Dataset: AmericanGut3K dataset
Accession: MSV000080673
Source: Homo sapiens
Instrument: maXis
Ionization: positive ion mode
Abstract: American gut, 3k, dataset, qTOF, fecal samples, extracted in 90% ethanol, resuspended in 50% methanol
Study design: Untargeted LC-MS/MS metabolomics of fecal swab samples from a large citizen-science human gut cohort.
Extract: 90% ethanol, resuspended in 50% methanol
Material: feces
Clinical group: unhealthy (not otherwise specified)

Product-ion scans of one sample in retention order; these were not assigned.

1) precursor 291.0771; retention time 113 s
111.056 146
137.902 158
158.929 87
170.970 78
192.916 96
197.080 87
217.140 71
222.953 105
231.081 109
235.087 127
242.101 68
245.147 53
245.960 81
248.974 130
271.819 53
289.090 999
291.080 158

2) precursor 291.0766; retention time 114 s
105.060 53
123.055 64
159.076 83
163.007 91
172.114 56
174.936 69
199.064 61
203.059 56
221.065 72
229.070 64
245.963 51
248.124 61
251.992 93
267.270 117
271.104 51
274.052 53
275.108 80
289.048 45
289.089 999
289.165 61

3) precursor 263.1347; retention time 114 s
196.962 45
214.124 47
238.974 56
260.910 38
261.129 999
263.138 195

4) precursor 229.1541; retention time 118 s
86.094 250
91.956 74
114.964 68
116.068 772
117.072 97
128.937 79
128.952 60
135.943 74
136.936 51
148.964 74
154.004 62
159.851 111
163.910 119
163.941 91
168.185 105
183.070 62
204.964 60
212.118 99
229.152 999

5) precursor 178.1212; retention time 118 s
119.049 249
128.950 42
178.122 999

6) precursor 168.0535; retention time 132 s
79.057 49
84.958 519
98.019 101
125.982 89
135.049 108
139.053 397
143.982 52
163.022 68
168.052 999

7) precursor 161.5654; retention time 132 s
84.959 252
110.146 353
113.996 333
126.047 394
133.049 252
139.052 424
148.056 999

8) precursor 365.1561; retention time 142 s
305.154 66
363.162 999
365.159 452

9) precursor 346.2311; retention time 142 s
89.058 423
90.062 43
133.085 479
134.088 63
177.112 220
221.140 31
239.148 50
283.177 54
327.201 999
328.203 352
329.203 56
344.229 75

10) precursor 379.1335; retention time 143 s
96.996 36
187.033 33
189.047 95
193.122 45
203.058 77
204.068 33
207.051 48
215.021 35
221.068 52
232.109 32
233.066 32
233.135 44
277.063 47
277.098 42
291.114 36
296.193 31
319.137 141
321.122 61
331.657 31
343.863 32
356.012 31
371.745 31
377.089 71
377.143 999
377.209 51
379.133 663

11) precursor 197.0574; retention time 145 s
84.082 60
93.065 51
98.009 82
113.966 65
117.037 73
126.040 73
139.049 194
139.969 70
140.055 97
141.973 116
146.041 256
148.059 186
154.961 82
154.998 58
156.040 70
159.043 58
168.054 360
172.939 46
172.988 56
174.971 135
197.055 999

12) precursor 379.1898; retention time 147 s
133.969 78
136.078 94
147.082 78
194.993 70
212.108 43
236.070 110
247.931 56
265.121 51
279.182 83
290.983 67
298.863 67
302.978 72
305.080 64
311.188 48
313.202 51
319.118 150
325.357 59
335.133 51
340.223 48
353.071 54
355.040 43
372.856 54
373.075 86
377.143 999
377.206 67
379.194 322

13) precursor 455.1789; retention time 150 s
84.041 84
121.098 90
145.021 76
163.029 101
189.047 126
207.048 59
213.105 50
225.069 76
229.152 64
233.064 73
242.810 53
245.046 84
247.925 62
251.081 210
277.090 64
295.096 84
317.193 59
318.940 53
321.116 106
333.377 109
335.123 104
347.010 53
347.051 48
365.147 90
372.425 59
407.887 48
409.176 999
410.101 53
410.166 53
410.908 53
430.046 50
433.041 70
435.225 165
437.264 56
451.205 56
453.217 76

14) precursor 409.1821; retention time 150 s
349.182 91
360.966 51
407.186 999
409.183 574

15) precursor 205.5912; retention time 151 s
85.062 105
92.047 244
100.026 161
108.043 155
117.042 222
132.054 266
139.051 194
145.017 172
146.101 133
149.940 161
153.975 139
155.030 194
157.017 89
161.063 999
163.937 144
174.073 122
181.026 150
182.009 266
183.077 955
184.080 216
189.040 588
191.009 167

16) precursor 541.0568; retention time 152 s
92.047 31
116.027 35
156.010 466
157.010 36
271.031 999
272.033 145
273.029 80

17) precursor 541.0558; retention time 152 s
156.011 530
157.014 39
158.006 33
270.990 38
271.033 999
272.032 100
273.022 30

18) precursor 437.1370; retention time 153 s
153.019 35
186.926 31
189.037 38
206.072 27
221.064 37
233.073 54
235.073 31
237.096 37
247.086 30
251.077 44
253.938 35
256.149 29
262.068 42
265.087 90
270.116 27
272.999 41
287.052 27
299.007 34
300.795 65
309.992 44
315.284 31
335.130 60
336.189 39
337.285 48
345.000 29
376.224 30
379.124 132
380.003 41
383.121 39
403.741 29
408.828 29
415.117 29
417.030 41
419.123 30
420.032 35
437.137 999

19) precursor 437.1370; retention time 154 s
117.070 54
133.966 59
189.041 97
216.977 42
221.065 54
231.112 59
233.076 59
236.988 66
247.202 50
251.076 40
266.101 68
297.789 42
301.092 40
311.031 61
322.030 66
336.948 76
338.832 52
343.810 40
367.022 40
368.950 52
371.659 64
377.143 45
379.128 130
380.125 47
380.989 52
435.176 71
437.136 999

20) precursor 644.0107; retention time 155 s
147.077 63
189.045 57
235.072 66
271.884 97
283.805 63
313.854 66
323.083 74
333.174 132
357.233 63
367.202 66
377.216 69
396.163 54
404.174 57
430.046 94
431.764 60
433.823 74
455.481 80
483.018 69
486.393 129
491.924 89
497.996 77
509.141 63
521.037 57
528.762 77
545.059 72
594.918 57
603.020 146
604.156 100
614.265 63
619.789 72
620.664 69
621.691 63
623.115 69
641.239 112
641.274 77
644.013 999

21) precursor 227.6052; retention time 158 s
89.058 194
126.094 181
131.087 268
133.927 168
145.015 603
145.992 174
153.958 134
161.063 194
163.028 208
181.950 248
183.077 664
184.903 147
186.923 121
189.041 302
204.964 127
205.091 999
207.057 556
226.085 127
226.103 221

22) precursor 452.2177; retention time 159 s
345.095 24
393.209 455
394.213 86
396.217 27
410.742 23
452.219 999

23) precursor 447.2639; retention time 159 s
89.058 262
103.037 371
107.901 49
131.067 107
133.085 332
163.087 36
173.126 31
175.094 76
176.100 33
177.108 85
191.092 36
203.062 33
209.140 33
221.161 31
235.117 93
276.290 40
280.145 34
309.156 49
323.163 37
383.225 92
393.211 248
412.225 34
429.234 999
430.236 171
436.188 35
447.261 159

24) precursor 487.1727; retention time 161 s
129.050 79
142.015 90
158.989 90
186.106 132
188.848 75
198.066 72
209.093 83
211.048 83
212.060 72
212.989 139
221.020 83
249.862 109
268.919 106
274.139 72
281.081 60
303.028 109
306.086 139
311.080 64
315.104 113
319.926 83
323.146 75
342.407 136
371.161 72
399.083 162
423.223 113
424.227 98
429.172 999
430.036 117
430.169 204
438.715 87
441.868 132
472.281 90
473.985 60
484.168 139
485.191 75

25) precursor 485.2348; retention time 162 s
120.082 34
128.947 45
137.092 30
180.112 41
213.126 41
218.085 44
224.099 30
234.140 30
247.981 33
258.013 36
295.190 34
340.139 36
371.245 35
372.987 39
383.658 38
388.013 40
395.981 34
423.006 30
423.238 189
460.818 35
467.231 33
481.042 41
482.268 999
483.269 392
485.228 70

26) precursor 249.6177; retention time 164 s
102.021 140
125.086 116
126.042 132
139.048 215
142.998 83
145.018 95
161.067 314
163.027 128
174.078 165
183.075 297
189.045 87
205.089 660
207.028 120
207.051 401
208.057 116
214.988 120
227.104 999
233.063 248

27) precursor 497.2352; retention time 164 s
110.073 22
178.060 18
207.050 12
210.889 13
248.802 26
252.924 12
255.152 15
287.147 15
291.823 23
313.109 15
331.063 20
354.981 14
356.861 17
376.072 21
394.348 17
407.206 21
424.147 19
437.179 14
439.231 14
439.959 15
452.083 18
455.788 23
457.946 16
462.148 16
467.215 22
471.138 14
479.696 18
494.273 15
495.242 359
497.235 999

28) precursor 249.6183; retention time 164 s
107.034 96
145.015 515
156.098 115
159.030 92
161.065 223
163.027 284
174.070 231
175.054 100
183.043 108
183.079 123
189.044 292
205.092 311
207.051 511
215.057 100
218.100 150
219.103 127
227.104 999
233.068 388
237.028 77

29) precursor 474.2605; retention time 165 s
89.058 525
103.037 258
131.072 42
133.084 491
134.090 38
147.058 43
177.110 176
221.138 52
239.145 35
265.159 34
371.230 40
415.251 37
459.281 999
460.284 113
474.265 74

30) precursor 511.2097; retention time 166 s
393.212 72
451.216 168
452.215 47
509.220 999

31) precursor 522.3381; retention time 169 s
87.042 53
89.058 434
90.063 30
133.084 513
177.110 192
221.136 87
265.163 63
309.188 34
415.248 36
459.275 37
503.306 999
504.308 207
505.315 42
520.332 992
522.338 39

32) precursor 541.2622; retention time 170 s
481.261 204
482.257 32
539.267 999
541.260 398

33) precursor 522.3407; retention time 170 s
87.043 40
89.059 404
133.084 450
134.089 31
177.110 195
221.137 80
265.161 57
503.305 969
504.309 290
505.307 60
520.333 999

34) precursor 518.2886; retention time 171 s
87.043 92
89.058 507
90.063 62
103.038 186
133.084 576
163.098 30
175.097 67
177.111 411
178.115 39
191.093 112
235.114 108
265.160 41
279.141 80
297.144 42
309.197 49
323.171 54
325.216 33
471.288 51
499.275 38
503.257 52
503.305 999
504.301 63
505.308 38
518.282 50

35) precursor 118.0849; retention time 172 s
83.976 60
85.943 64
91.034 41
115.052 58
118.085 999

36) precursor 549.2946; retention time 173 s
87.042 92
89.058 200
103.037 753
103.077 62
104.037 45
119.069 51
120.075 44
121.083 85
133.085 251
147.063 355
147.099 137
163.093 97
175.100 71
177.110 129
191.089 287
192.091 45
207.122 87
235.117 127
236.116 44
279.143 107
283.182 51
293.121 50
297.160 44
323.172 87
367.196 100
383.228 47
437.233 379
485.258 183
495.242 999
496.240 107
503.299 50
526.495 47
531.262 436
532.270 349
533.280 47
549.294 379

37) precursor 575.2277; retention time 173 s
137.050 63
166.936 44
175.051 34
187.111 41
230.964 37
231.086 37
241.062 44
261.106 37
295.035 31
302.935 32
333.115 44
341.220 31
343.156 44
373.109 32
395.146 57
396.914 50
406.747 32
421.494 57
422.179 39
423.816 39
455.191 29
472.411 49
473.232 31
478.802 36
481.467 39
504.498 71
517.224 238
518.236 50
519.238 55
549.782 32
559.691 45
567.023 36
572.242 32
572.323 32
573.287 34
575.229 999

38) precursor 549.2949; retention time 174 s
87.042 113
89.058 809
90.061 48
103.037 251
133.084 909
134.087 46
147.064 136
175.095 60
177.111 606
178.113 44
191.090 52
221.139 221
235.116 33
239.146 38
265.164 124
283.173 47
309.189 55
353.212 43
367.202 30
397.245 40
415.255 33
437.238 91
441.269 42
459.278 65
485.258 32
495.236 197
503.306 47
529.326 31
531.266 185
547.333 999
549.291 51

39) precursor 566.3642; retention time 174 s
87.042 39
89.058 405
133.085 421
134.089 43
177.111 147
221.138 46
265.163 37
547.333 700
548.335 222
549.337 45
564.358 999
566.359 56

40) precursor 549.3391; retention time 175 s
87.042 94
89.058 870
90.062 39
133.085 909
134.089 56
175.093 50
177.111 591
178.115 53
221.136 185
265.163 112
283.177 47
309.188 73
353.214 43
459.280 47
495.239 41
503.305 42
547.333 999
549.331 47
